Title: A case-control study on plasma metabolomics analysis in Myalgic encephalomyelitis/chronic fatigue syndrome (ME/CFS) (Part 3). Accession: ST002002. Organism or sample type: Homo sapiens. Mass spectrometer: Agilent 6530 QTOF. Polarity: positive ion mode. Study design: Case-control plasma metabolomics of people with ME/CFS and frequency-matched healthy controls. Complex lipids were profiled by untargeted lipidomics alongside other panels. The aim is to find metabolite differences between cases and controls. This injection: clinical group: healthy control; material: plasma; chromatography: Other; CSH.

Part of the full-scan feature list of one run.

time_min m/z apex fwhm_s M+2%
7.15 824.669 6.3e3 7 -
7.15 876.681 2.7e3 7 -
7.16 865.654 6.9e3 6 -
7.16 151.096 3.0e3 19 -
7.17 230.139 3.9e3 21 -
7.17 1220.339 3.8e3 5 -
7.17 125.987 3.0e3 7 -
7.17 664.594 2.4e3 4 -
7.18 267.254 6.4e3 20 -
7.18 1222.339 4.8e3 5 46
7.18 670.627 2.5e3 4 -
7.19 199.172 3.7e3 6 -
7.19 303.306 3.3e3 3 -
7.20 254.822 2.6e3 14 -
7.21 256.820 3.0e3 22 -
7.21 464.372 2.6e3 11 -
7.21 214.193 9.8e3 37 -
7.22 206.091 3.4e3 18 -
7.22 828.695 2.8e3 9 -
7.23 681.706 4.9e3 5 -
7.23 694.713 3.9e3 6 -
7.23 664.578 2.4e3 5 -
7.24 197.176 7.6e3 68 -
7.24 252.227 3.5e3 19 -
7.24 594.594 3.0e3 7 -
7.24 390.285 2.9e3 31 -
7.24 766.583 2.4e3 14 -
7.24 626.569 2.3e3 11 -
7.25 593.595 5.5e3 6 -
7.25 250.987 3.4e3 13 -
7.25 381.284 2.6e3 26 -
7.25 710.664 2.6e3 4 -
7.26 680.701 8.3e3 6 -
7.26 592.951 2.8e3 21 -
7.26 695.716 2.6e3 5 -
7.26 559.948 4.0e3 18 -
7.26 153.137 4.0e3 38 -
7.26 230.138 3.0e3 5 -
7.27 255.237 5.7e3 3 -
7.27 178.121 3.4e3 19 -
7.27 450.357 2.6e3 6 -
7.28 440.216 6.4e3 17 -
7.28 879.698 6.0e3 8 -
7.28 352.106 3.2e3 9 -
7.28 352.248 2.9e3 4 -
7.28 1176.203 2.4e3 5 94
7.29 413.266 4.3e3 24 -
7.29 464.380 3.2e3 11 -
7.30 566.951 3.1e3 5 -
7.30 778.594 3.0e3 12 -
7.30 196.865 2.4e3 17 -
7.31 878.698 1.0e4 7 -
7.31 166.097 2.9e3 7 -
7.31 368.269 2.4e3 5 -
7.31 338.092 7.1e3 15 -
7.31 136.066 3.5e3 13 -
7.31 640.620 3.0e3 5 -
7.31 924.016 2.8e3 54 -
7.33 187.060 9.4e3 117 -
7.33 852.687 5.0e3 8 -
7.34 300.149 5.3e3 6 -
7.34 230.142 3.3e3 3 -
7.34 302.146 3.1e3 16 -
7.35 820.670 2.6e3 5 -
7.35 480.393 3.0e3 27 -
7.36 464.371 2.9e3 6 -
7.36 559.951 2.8e3 6 -
7.36 350.305 2.4e3 5 -
7.37 608.594 4.8e3 6 -
7.37 803.696 3.7e3 7 -
7.38 798.683 5.0e3 6 34
7.38 239.150 3.3e3 4 -
7.38 792.604 2.8e3 9 -
7.38 533.905 2.4e3 18 -
7.39 413.267 3.9e3 22 -
7.39 664.453 2.5e3 7 -
7.39 151.099 2.3e3 6 -
7.40 272.264 2.7e3 4 -
7.40 841.713 4.5e3 9 31
7.40 922.668 3.6e3 2 -
7.40 943.569 3.4e3 2 -
7.41 350.252 2.7e3 23 -
7.42 940.564 1.0e4 9 -
7.42 283.262 3.7e3 46 -
7.42 854.699 3.6e3 6 -
7.42 897.642 3.3e3 8 -
7.42 678.642 2.5e3 4 -
7.42 246.241 2.4e3 7 -
7.43 895.640 7.5e3 7 -
7.43 205.190 4.3e3 8 -
7.43 721.717 3.1e3 5 -
7.43 1318.517 2.7e3 2 -
7.43 520.882 2.5e3 21 -
7.44 921.658 5.3e3 7 -
7.44 859.248 3.7e3 6 67
7.44 1000.521 3.5e3 7 46
7.44 214.092 2.5e3 3 -
7.44 1013.558 2.4e3 7 -
7.45 836.238 5.0e3 5 -
7.45 955.595 3.1e3 6 -
